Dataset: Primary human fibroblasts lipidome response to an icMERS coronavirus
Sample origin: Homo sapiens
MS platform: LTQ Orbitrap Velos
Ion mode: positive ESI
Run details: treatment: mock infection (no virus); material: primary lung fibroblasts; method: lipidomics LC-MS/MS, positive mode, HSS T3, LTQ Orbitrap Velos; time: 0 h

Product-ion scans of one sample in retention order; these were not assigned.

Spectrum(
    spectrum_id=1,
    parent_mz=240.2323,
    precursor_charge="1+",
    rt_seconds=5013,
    mz_array=[100.0006,123.0902,123.9855,125.0807,133.9575,137.0831,152.0704,164.1161,169.0894,180.0914,181.0194,181.9287,183.0601,194.2033,197.0990,198.0699,199.0549,206.2146,208.2603,212.1718,222.1764,223.1742],
    intensity_array=[42,5,5,6,6,7,13,5,10,89,100,76,5,20,7,17,7,7,5,5,34,23]
)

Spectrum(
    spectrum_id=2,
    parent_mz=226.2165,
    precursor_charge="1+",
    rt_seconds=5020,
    mz_array=[72.0691,86.0375,100.1131,123.1108,136.0676,140.1635,141.0884,155.0905,163.0161,164.1673,166.1901,167.0769,168.0233,169.1606,170.1051,180.1644,181.0425,184.0681,192.1931,193.2140,208.1145,209.2063],
    intensity_array=[31,56,29,14,6,10,15,20,7,6,82,19,5,12,6,14,7,10,10,8,100,18]
)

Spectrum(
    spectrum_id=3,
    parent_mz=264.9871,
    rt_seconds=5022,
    mz_array=[207.0030,221.9927,222.9768,223.9781,224.9789,247.9722,264.9868],
    intensity_array=[2,8,100,66,26,3,72]
)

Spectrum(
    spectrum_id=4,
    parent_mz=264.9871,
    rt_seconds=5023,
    mz_array=[67.0099,109.0144,123.1558,132.0724,133.1493,134.1800,151.1521,163.1165,167.2072,174.9913,177.1766,181.0535,204.2089,205.0665,207.0668,209.1790,221.2430,222.1916,237.0424,246.2487,247.1986,248.2075],
    intensity_array=[4,5,5,55,42,20,8,7,7,11,13,14,7,11,16,6,11,7,5,15,100,5]
)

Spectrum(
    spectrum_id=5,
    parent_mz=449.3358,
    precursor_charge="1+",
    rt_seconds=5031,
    mz_array=[86.0570,100.1285,141.0900,142.0805,179.1308,289.1825,290.1959,291.2636,307.1970,308.3039,309.2538,351.3379,353.3287,361.3406,367.2076,389.3347,390.4782,391.3106,405.4999,413.3303,431.4711,432.4321],
    intensity_array=[11,16,64,66,9,27,74,70,15,40,27,12,12,9,9,26,11,36,11,12,100,12]
)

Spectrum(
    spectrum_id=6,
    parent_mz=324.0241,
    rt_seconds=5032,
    mz_array=[134.0208,167.1235,169.0849,178.0870,179.0469,179.9548,206.0970,224.2382,239.9932,253.2489,261.0673,262.2489,263.1650,264.0082,265.0602,266.0684,278.2121,280.2490,282.1827,305.2590,306.3239,307.3414],
    intensity_array=[4,4,5,4,5,6,6,4,4,4,6,7,9,85,100,28,6,4,12,49,54,11]
)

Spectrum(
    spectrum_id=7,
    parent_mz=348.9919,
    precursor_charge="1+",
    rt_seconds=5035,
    mz_array=[137.0308,139.0023,140.9983,163.1065,179.1745,195.0794,204.1660,219.2195,243.1537,251.1855,253.1337,261.2148,264.1613,267.2029,277.1804,289.2234,291.2364,299.8123,303.1998,321.3262,331.3611,332.2083],
    intensity_array=[9,14,7,11,8,42,9,18,15,9,10,11,16,10,8,21,48,8,10,7,100,24]
)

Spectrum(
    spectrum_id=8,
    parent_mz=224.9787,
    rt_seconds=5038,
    mz_array=[111.1387,113.1285,120.0836,151.1658,165.1781,167.0916,169.1861,179.0624,182.1812,183.1527,184.0620,193.1814,197.1729,207.1776],
    intensity_array=[5,3,2,5,9,8,3,100,3,31,19,4,10,47]
)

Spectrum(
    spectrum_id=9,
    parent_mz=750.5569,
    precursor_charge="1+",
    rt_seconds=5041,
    mz_array=[184.0505,186.1063,364.2841,379.2789,382.3391,387.3647,390.4501,505.4754,507.4078,527.3439,553.3586,626.7151,627.8137,645.1542,665.0323,688.0923,690.6077,692.4333,693.3664,707.4078,732.6434,733.6299],
    intensity_array=[36,12,58,9,9,9,64,10,11,11,14,100,29,12,11,14,32,25,10,14,76,31]
)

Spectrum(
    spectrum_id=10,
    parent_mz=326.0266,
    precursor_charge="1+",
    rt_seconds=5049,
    mz_array=[181.8705,251.1640,265.2854,266.0010,266.9896,268.1290,269.2343,282.0873,284.3473,309.2643],
    intensity_array=[3,2,8,100,37,3,3,5,6,11]
)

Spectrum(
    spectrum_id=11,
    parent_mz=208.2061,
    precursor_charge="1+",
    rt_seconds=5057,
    mz_array=[207.1810,207.1970,207.9764,208.0558,208.0739,208.0970,208.1355,208.1697,208.2059,208.2375,208.2454,208.2550,208.2643],
    intensity_array=[2,3,23,1,1,2,3,46,100,1,1,1,1]
)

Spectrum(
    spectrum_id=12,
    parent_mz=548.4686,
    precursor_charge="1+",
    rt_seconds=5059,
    mz_array=[177.1353,305.1940,306.2488,348.3308,405.2712,418.4523,419.7090,434.3348,446.5080,447.7232,461.4667,463.2787,473.5748,475.4217,488.0354,489.1470,490.3719,502.4790,530.5339,531.5450,539.9022,540.5966],
    intensity_array=[7,22,8,11,7,8,7,8,7,6,13,13,7,81,27,43,33,8,89,100,45,22]
)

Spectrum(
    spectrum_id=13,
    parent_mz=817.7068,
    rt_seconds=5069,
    mz_array=[183.9969,185.0003,186.0265,661.7143,686.6023,739.6769,757.6462,758.8105,759.7503,799.9011,801.0272],
    intensity_array=[100,25,6,2,11,2,7,7,3,47,7]
)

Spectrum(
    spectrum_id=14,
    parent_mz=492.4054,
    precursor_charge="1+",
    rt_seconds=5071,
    mz_array=[140.8374,211.1142,270.3197,325.2481,347.1385,386.2637,404.4102,407.1541,411.3020,431.8271,432.4845,433.3165,434.3246,435.4372,439.1695,447.3655,448.2343,457.5526,474.4427,475.4098,476.4423,484.0073],
    intensity_array=[7,9,17,12,10,9,8,8,19,17,8,18,33,11,10,88,12,15,100,83,11,17]
)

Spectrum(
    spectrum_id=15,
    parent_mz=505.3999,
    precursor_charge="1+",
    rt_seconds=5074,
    mz_array=[193.1384,255.2558,325.1957,365.2302,377.3763,404.1385,417.3437,419.8687,420.8834,423.3640,443.3156,445.3377,446.3670,447.3180,461.3880,469.3391,473.2432,474.4669,487.4759,488.4035,489.3104,497.0796],
    intensity_array=[13,8,8,8,8,9,23,9,8,10,7,35,14,28,6,13,9,10,100,20,12,17]
)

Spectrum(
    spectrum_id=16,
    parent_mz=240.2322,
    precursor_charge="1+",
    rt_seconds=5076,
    mz_array=[72.0843,100.0693,123.1442,134.1069,136.1763,137.1421,141.1426,152.1583,154.1512,169.1994,179.0999,180.1088,181.0281,182.0083,183.1629,197.0907,198.0795,200.0579,206.2555,209.2154,222.2583,223.2280],
    intensity_array=[6,44,7,10,6,7,10,6,24,8,6,69,100,72,5,6,12,8,11,5,59,24]
)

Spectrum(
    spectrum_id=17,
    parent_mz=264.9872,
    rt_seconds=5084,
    mz_array=[207.0032,221.9926,222.9768,223.9781,224.9788,247.9715,264.9868],
    intensity_array=[2,8,100,65,27,2,72]
)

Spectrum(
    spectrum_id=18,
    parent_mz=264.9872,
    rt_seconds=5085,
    mz_array=[113.0218,116.1556,121.1004,123.1275,127.1200,132.0447,147.0655,150.1153,161.1110,163.1661,167.1400,181.1426,194.1705,204.2045,205.0970,207.0590,219.1957,222.1446,225.1568,229.1792,246.3023,248.2533],
    intensity_array=[7,7,24,11,12,100,11,15,10,12,9,21,8,13,29,18,14,27,8,13,26,25]
)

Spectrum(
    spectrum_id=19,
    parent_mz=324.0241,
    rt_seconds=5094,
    mz_array=[138.1284,179.0490,180.0852,180.9752,184.1350,195.1573,199.1883,223.0280,239.1670,264.0202,265.0190,266.1580,267.0034,278.2113,282.1921,289.2553,296.3550,305.3073,306.2184,307.1546,310.1470,315.3387],
    intensity_array=[3,11,16,9,4,5,4,3,9,100,76,25,3,4,9,3,10,17,58,16,3,3]
)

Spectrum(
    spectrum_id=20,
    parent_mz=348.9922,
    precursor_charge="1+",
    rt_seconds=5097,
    mz_array=[108.0448,112.8489,136.1803,152.8238,179.0260,205.7567,263.1479,277.2074,279.0619,288.9814,310.6880,316.3736],
    intensity_array=[20,20,22,24,25,23,19,22,18,100,23,23]
)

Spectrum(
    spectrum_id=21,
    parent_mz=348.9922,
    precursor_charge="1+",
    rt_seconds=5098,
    mz_array=[85.9759,117.0932,149.1183,191.1744,193.1726,195.1276,221.1415,235.1778,237.2126,247.2688,249.2276,264.0968,265.2447,273.1841,275.2621,287.3537,289.2191,291.0603,306.1676,307.2674,331.3140,332.3420],
    intensity_array=[20,15,19,14,11,41,8,9,17,10,9,13,13,9,19,9,17,27,12,25,100,12]
)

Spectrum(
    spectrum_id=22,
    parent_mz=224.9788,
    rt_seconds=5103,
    mz_array=[82.1164,123.0985,124.1353,126.0302,134.0326,137.0797,140.0619,151.1131,164.0277,165.0390,167.0484,168.2010,179.0448,182.1359,183.0858,183.9930,189.1341,193.0557,197.0012,207.0581,208.1161,209.0403],
    intensity_array=[3,4,6,3,4,6,6,10,6,26,9,8,100,5,17,29,9,8,7,72,5,3]
)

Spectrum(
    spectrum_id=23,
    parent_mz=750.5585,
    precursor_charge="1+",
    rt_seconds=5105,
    mz_array=[184.0465,361.3589,387.3699,390.3587,392.3500,479.5566,493.4395,547.8444,551.3856,626.7137,663.5554,665.4375,688.0056,690.3759,691.6156,692.6562,706.4811,707.6190,708.4367,732.7968,733.7924,742.2129],
    intensity_array=[42,9,22,31,7,21,8,14,15,100,43,10,9,17,22,12,8,10,12,56,28,10]
)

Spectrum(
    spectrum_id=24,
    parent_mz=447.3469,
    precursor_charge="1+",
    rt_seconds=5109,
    mz_array=[85.0410,99.0403,141.0190,148.9364,289.0792,307.1608,429.4383,430.9717],
    intensity_array=[21,16,70,6,100,32,4,3]
)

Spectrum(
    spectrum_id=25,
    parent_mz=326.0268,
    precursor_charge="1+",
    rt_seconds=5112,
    mz_array=[151.1287,154.1584,155.9936,181.0729,183.1710,197.1971,225.2467,249.2692,265.2384,266.1153,267.0484,268.2198,269.2157,282.2612,308.2932,309.3088],
    intensity_array=[2,3,2,2,3,2,2,4,7,100,42,3,2,2,24,7]
)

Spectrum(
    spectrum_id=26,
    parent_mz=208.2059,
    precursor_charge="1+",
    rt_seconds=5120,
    mz_array=[166.0863,208.2059],
    intensity_array=[1,100]
)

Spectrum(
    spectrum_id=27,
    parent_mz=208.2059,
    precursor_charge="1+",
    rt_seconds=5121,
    mz_array=[112.0359,116.0946,136.1707,139.0663,148.0288,150.1375,151.1817,152.0580,162.1456,164.1271,165.0255,166.1650,167.0001,167.9849,180.2064,180.9919,182.1909,190.1499,191.1335,193.1028],
    intensity_array=[13,5,9,22,22,48,12,15,41,10,5,100,40,5,47,15,22,66,79,4]
)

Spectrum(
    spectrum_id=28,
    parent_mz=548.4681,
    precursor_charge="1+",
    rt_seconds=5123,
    mz_array=[305.2305,403.3971,409.2414,414.7170,418.3920,444.1300,451.5176,463.1915,470.7639,471.4843,475.5199,487.5565,488.4225,489.4710,490.5233,502.1973,505.3813,506.3069,530.5658,531.5587,539.8613,540.6995],
    intensity_array=[8,6,6,7,10,9,9,16,8,9,100,7,12,63,14,10,13,8,65,77,32,9]
)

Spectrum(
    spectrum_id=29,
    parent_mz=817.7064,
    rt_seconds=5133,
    mz_array=[183.9948,185.0282,186.0764,310.9656,413.3405,533.4330,637.5408,686.6006,712.4780,731.6738,733.5452,743.8505,758.6917,759.8754,779.5767,781.8593,799.8176,800.8292,801.8324],
    intensity_array=[100,20,7,3,2,3,2,2,3,2,4,2,5,6,3,4,31,3,2]
)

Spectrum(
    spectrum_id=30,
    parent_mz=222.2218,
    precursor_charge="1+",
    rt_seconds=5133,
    mz_array=[119.9197,120.0111,138.0217,161.9295,162.0578,162.9250,164.1064,164.9576,166.1593,180.0685,182.9678,204.1382,205.9729,220.2063,222.2216],
    intensity_array=[1,1,1,1,1,4,1,9,1,1,1,2,1,1,100]
)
